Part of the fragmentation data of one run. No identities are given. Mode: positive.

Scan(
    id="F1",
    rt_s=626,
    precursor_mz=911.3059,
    x=[911.307, 907.328, 618.890, 613.893, 612.883, 611.876, 610.873, 609.865, 608.858, 607.853, 606.845, 605.835, 604.837, 603.824, 602.824],
    intensity=[100, 22, 1, 2, 4, 6, 18, 11, 13, 15, 12, 2, 1, 1, 1]
)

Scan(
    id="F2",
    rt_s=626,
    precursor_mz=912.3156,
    x=[912.314, 907.321, 613.888, 612.883, 611.878, 610.873, 609.867, 608.861, 607.855, 606.849],
    intensity=[100, 6, 3, 7, 11, 16, 19, 21, 20, 7]
)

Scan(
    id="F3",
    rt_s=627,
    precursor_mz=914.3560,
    x=[912.316, 911.309, 613.891, 612.884, 611.878, 610.872, 609.866, 608.862, 607.855],
    intensity=[59, 10, 18, 44, 75, 100, 94, 24, 14]
)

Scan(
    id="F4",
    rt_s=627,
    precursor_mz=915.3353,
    x=[915.330, 614.892, 613.890, 612.884, 611.878, 610.871, 609.868],
    intensity=[100, 2, 10, 27, 43, 42, 11]
)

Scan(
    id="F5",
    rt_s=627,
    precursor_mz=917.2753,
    x=[915.333, 914.413, 614.895, 613.889, 612.883, 611.879, 610.873],
    intensity=[14, 3, 10, 68, 100, 26, 10]
)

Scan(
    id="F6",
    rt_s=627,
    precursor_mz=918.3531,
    x=[918.348, 614.897, 613.890, 612.885, 611.882],
    intensity=[87, 30, 100, 33, 4]
)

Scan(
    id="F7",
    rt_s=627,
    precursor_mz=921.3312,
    x=[918.349, 616.900, 615.896, 614.896, 613.891, 612.885],
    intensity=[30, 8, 10, 18, 100, 12]
)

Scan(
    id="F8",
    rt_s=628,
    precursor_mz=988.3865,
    x=[985.401, 953.335, 921.296, 88.112],
    intensity=[3, 5, 100, 5]
)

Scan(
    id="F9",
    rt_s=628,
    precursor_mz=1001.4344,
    x=[988.425, 987.449, 987.412, 985.403, 921.293],
    intensity=[37, 7, 16, 7, 100]
)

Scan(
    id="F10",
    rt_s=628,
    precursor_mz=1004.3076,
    x=[1004.321, 1001.426, 1001.302, 988.430, 987.419, 985.385, 922.309, 921.291, 919.276, 616.912],
    intensity=[4, 4, 9, 42, 22, 5, 10, 100, 3, 3]
)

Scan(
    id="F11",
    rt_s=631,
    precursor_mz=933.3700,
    x=[933.371, 630.922, 629.918, 628.912, 627.906, 613.885, 612.884, 611.875],
    intensity=[100, 1, 16, 31, 2, 10, 15, 1]
)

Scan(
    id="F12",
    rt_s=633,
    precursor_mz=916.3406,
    x=[916.340, 824.769, 614.894, 613.890, 612.883, 611.877, 610.873, 579.531, 551.500, 523.472],
    intensity=[100, 33, 1, 11, 32, 34, 3, 1, 30, 2]
)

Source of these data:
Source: Mus musculus
Run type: standard
Material: lipid standards
Method: QTOF positive mode
Data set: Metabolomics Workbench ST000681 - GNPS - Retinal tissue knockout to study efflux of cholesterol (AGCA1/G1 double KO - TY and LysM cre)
